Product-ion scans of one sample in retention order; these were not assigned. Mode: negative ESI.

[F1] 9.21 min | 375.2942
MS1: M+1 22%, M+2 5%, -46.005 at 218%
281.2531 100

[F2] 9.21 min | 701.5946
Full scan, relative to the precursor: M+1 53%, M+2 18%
312.2917 28
476.2743 9
641.5717 100
642.5728 60
642.6198 8
643.5695 15
655.4147 43
656.4296 18

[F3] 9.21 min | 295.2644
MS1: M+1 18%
295.2631 100

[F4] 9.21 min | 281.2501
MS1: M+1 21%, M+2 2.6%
281.2486 100

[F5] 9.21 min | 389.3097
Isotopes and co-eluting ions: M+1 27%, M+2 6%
329.2901 100

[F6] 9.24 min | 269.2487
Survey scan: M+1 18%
269.2477 100

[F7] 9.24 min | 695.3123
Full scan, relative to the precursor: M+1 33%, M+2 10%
126.9059 40
695.3126 100

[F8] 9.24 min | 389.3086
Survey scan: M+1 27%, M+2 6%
329.2877 100

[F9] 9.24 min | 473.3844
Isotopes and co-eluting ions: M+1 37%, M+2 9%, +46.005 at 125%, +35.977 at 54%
112.9850 23
473.3854 100

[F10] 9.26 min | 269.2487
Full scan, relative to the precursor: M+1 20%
242.6603 4
269.2494 100

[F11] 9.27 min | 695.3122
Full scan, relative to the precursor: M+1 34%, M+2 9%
126.9054 65
695.3099 100

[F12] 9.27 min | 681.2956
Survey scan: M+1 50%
126.9047 100

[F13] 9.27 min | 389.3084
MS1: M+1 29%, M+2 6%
329.2908 100

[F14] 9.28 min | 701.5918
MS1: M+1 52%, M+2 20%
312.2924 19
496.2816 13
641.5732 100
641.6158 5
641.6468 6
642.5408 6
642.5754 47
643.5741 15
655.4264 10
656.4183 6

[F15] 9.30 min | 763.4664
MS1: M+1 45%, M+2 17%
116.9285 13
126.9066 8
283.2611 6
763.4678 100

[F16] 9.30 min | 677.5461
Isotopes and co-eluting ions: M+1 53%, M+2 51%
126.9045 100

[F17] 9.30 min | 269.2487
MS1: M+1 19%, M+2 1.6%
269.2486 100

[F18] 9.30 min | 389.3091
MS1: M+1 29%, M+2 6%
329.2951 100

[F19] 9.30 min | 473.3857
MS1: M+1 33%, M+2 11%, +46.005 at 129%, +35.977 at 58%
219.0870 28
387.2778 15
473.3820 100

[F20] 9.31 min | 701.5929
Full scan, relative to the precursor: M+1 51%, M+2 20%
312.2950 8
405.2860 6
496.2830 5
641.5727 100
642.5746 46
643.5680 21
655.4203 12
656.4222 13

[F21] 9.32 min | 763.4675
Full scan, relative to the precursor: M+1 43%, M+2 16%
117.9266 15
126.9061 10
763.4687 100

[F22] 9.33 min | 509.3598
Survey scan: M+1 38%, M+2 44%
126.9041 100
433.2589 84

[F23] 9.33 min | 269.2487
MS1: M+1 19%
269.2491 100
269.2796 7

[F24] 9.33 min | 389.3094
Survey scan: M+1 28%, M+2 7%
330.2853 100

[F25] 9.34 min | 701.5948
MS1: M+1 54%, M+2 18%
312.2882 12
641.5738 100
642.5741 46
643.5746 13
655.4260 13
656.4323 6

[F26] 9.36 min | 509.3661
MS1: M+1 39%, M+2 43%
126.9063 79
489.2097 100

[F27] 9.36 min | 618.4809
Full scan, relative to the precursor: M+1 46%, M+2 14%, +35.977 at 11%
126.9065 12
363.1868 24
390.1777 15
531.3730 22
532.3706 21
601.4568 20
602.4479 15
603.1208 14
618.4816 100

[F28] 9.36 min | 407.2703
152.9678 9
256.2372 10
389.2550 100
390.2518 21

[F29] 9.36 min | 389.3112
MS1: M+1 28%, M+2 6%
329.2885 100

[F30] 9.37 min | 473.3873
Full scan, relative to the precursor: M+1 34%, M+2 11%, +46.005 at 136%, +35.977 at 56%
219.0891 39
473.3865 100

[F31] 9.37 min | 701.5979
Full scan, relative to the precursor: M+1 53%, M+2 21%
312.2890 9
476.2789 5
641.5726 100
642.5344 4
642.5750 49
643.5758 16
655.4253 8
656.4240 8

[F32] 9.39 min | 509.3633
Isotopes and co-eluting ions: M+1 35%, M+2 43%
509.2560 100

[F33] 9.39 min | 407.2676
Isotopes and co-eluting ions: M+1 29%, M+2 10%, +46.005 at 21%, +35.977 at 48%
152.9690 15
389.2556 100
390.2574 34
391.2297 10
407.2707 22

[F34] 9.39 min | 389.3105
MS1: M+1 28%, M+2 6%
329.2896 100

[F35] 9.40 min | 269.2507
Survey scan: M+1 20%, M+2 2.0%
211.7508 4
269.2492 100

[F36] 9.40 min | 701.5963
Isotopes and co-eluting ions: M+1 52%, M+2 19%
312.2898 10
476.2800 6
477.2753 5
641.5222 6
641.5758 100
642.5746 54
643.5751 16
655.4164 5

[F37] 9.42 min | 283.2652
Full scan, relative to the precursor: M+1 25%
282.2536 53
283.2658 100

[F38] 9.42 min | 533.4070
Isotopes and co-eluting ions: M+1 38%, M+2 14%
126.9053 20
213.1861 4
473.3861 100
474.3890 46
475.3813 8
475.3926 6

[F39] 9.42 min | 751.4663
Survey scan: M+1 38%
751.4673 100

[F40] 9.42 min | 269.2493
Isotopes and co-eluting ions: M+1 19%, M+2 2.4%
159.3928 3
269.2491 100

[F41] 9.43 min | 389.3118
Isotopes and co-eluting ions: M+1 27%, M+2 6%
329.2887 100

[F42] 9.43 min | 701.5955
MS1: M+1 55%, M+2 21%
312.2897 10
476.2733 5
641.5731 100
642.5770 45
643.5760 10

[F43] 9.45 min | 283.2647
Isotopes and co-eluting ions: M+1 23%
221.0654 17
283.2646 100

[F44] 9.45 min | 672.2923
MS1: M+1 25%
284.2617 100
285.2691 33
448.2422 29

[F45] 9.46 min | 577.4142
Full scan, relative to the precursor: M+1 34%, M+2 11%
126.9061 28
227.2046 66
243.1943 27
335.1938 48
349.2071 67
533.3561 25
577.4182 100

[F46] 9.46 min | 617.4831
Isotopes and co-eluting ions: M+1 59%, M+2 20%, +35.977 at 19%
126.9060 25
363.1854 78
531.3746 100
532.3772 40
601.4557 39
602.4478 28
617.4813 25

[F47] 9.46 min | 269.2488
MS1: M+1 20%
269.2491 100

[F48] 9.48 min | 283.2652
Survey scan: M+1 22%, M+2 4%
221.0657 17
283.2645 100

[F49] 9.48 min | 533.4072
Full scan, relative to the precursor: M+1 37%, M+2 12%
126.9049 23
219.0882 5
473.3858 100
474.3878 34
475.3826 8

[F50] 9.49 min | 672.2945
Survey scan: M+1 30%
282.2822 43
284.2629 100
285.2630 60
428.2363 57
636.5475 43

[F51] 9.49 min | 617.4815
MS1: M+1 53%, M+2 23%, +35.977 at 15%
126.9058 74
363.1818 82
364.1817 56
531.3762 100
532.3747 72
533.3813 32
601.4533 99
602.4545 36

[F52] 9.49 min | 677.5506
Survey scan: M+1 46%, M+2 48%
126.9051 100

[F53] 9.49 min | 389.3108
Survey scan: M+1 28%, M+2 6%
171.1411 100

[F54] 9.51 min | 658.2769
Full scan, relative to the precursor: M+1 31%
101.0588 100

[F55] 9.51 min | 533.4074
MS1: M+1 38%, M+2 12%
126.9050 12
473.3858 100
474.3866 39
475.3850 9

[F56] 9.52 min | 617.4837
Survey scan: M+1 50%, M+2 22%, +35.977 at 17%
363.1857 59
364.1880 19
365.1857 30
531.3716 100
601.4500 61
602.4526 40
617.4883 21

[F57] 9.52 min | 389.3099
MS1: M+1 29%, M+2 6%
329.2896 100

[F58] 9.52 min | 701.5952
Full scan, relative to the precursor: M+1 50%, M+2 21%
312.2888 8
641.5731 100
642.5759 64
643.5782 20

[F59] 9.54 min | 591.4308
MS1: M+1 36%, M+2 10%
116.9295 5
161.0962 5
241.2193 15
242.2200 10
257.2124 41
258.2155 11
333.2096 7
349.2032 25
350.2068 8
533.3518 8
534.3595 6
591.4288 100

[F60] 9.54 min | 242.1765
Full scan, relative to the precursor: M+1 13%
181.1596 28
224.1668 19
225.1503 100
242.1747 57

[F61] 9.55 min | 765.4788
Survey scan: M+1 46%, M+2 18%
136.9893 3
765.4818 100

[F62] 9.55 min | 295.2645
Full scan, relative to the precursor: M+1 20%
295.2643 100

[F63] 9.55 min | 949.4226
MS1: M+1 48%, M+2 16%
126.9048 68
473.3734 17
473.3896 16
701.3055 26
949.4213 100

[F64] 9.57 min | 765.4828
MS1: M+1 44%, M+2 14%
225.0096 1
765.4827 100

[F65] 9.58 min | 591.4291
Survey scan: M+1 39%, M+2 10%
241.2079 10
241.2173 13
257.2130 15
332.2253 6
349.2085 24
350.2057 6
533.3525 14
591.4321 100

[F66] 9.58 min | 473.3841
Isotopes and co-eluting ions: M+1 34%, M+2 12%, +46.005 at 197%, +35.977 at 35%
473.3868 100

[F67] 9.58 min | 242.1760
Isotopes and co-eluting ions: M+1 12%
112.9856 100
225.1478 89
242.1733 71

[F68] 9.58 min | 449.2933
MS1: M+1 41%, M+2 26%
363.1838 96
364.1868 59
365.1909 14
433.2623 100
434.2634 28
434.2998 16

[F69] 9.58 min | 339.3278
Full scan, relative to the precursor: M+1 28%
339.3272 100

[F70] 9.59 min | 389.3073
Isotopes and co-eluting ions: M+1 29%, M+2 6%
329.2916 100

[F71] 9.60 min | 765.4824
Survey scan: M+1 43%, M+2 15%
225.0079 1
765.4822 100

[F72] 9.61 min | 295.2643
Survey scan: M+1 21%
295.2633 100

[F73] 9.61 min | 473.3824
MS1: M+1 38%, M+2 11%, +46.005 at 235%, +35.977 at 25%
457.3593 33
473.3798 100

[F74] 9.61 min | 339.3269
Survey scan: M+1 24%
339.3285 100

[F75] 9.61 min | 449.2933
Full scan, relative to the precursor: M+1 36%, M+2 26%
363.1852 100
364.1874 47
403.2582 14
433.2638 68
434.2653 41

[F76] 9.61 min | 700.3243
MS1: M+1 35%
312.2892 29
313.2962 6
456.2657 5
496.2796 7
516.2866 6
540.2553 4
641.5739 100
642.5759 25

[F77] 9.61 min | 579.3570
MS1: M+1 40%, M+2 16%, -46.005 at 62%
324.2563 54
533.3558 100

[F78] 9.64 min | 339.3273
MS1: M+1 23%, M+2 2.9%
339.2020 9
339.3262 100

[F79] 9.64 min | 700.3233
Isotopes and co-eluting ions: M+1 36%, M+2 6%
126.9056 5
312.2908 53
313.2938 7
476.2764 12
496.2814 8
516.2842 12
641.5742 100
642.5761 38

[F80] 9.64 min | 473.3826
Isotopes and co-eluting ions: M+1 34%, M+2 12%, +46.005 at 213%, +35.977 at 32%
219.0900 12
265.1764 9
457.3585 10
473.3855 100

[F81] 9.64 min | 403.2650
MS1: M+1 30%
403.2638 100

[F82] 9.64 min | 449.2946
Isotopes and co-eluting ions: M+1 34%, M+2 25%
363.1842 100
363.2090 13
364.1846 48
365.1809 10
433.2628 62
434.2646 26

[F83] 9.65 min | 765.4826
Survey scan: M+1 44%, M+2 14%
765.4821 100

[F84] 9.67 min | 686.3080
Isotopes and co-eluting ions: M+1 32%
126.9042 10
312.2922 36
313.2906 9
641.5708 100
642.5775 30

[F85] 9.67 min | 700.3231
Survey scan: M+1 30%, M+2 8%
284.9991 6
305.0027 7
312.2901 65
313.2934 13
456.2677 4
457.2676 7
476.2770 10
496.2810 10
497.2860 7
516.2901 10
641.5721 100
642.5760 28

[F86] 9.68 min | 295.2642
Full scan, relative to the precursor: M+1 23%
187.2390 2
295.2638 100

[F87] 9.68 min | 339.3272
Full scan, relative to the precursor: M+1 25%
295.2657 6
339.3270 100

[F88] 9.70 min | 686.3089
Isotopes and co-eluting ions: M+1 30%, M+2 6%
312.2893 39
313.2985 8
496.2791 10
516.2841 11
641.5746 100
642.5753 37

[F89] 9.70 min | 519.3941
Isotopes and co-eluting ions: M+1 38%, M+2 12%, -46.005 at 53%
113.0266 6
459.3199 6
473.3854 100
473.4240 7
474.3840 31
475.3848 7

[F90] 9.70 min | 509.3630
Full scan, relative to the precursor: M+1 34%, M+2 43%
126.9056 100

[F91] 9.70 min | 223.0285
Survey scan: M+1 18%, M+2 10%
223.0314 100

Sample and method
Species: Asparagopsis taxiformis
MS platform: Bruker timsTOF
Time: Summer
Sampling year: 2022
Material: gametophyte thalli
Sample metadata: temp: 29; site: Shikmona
Data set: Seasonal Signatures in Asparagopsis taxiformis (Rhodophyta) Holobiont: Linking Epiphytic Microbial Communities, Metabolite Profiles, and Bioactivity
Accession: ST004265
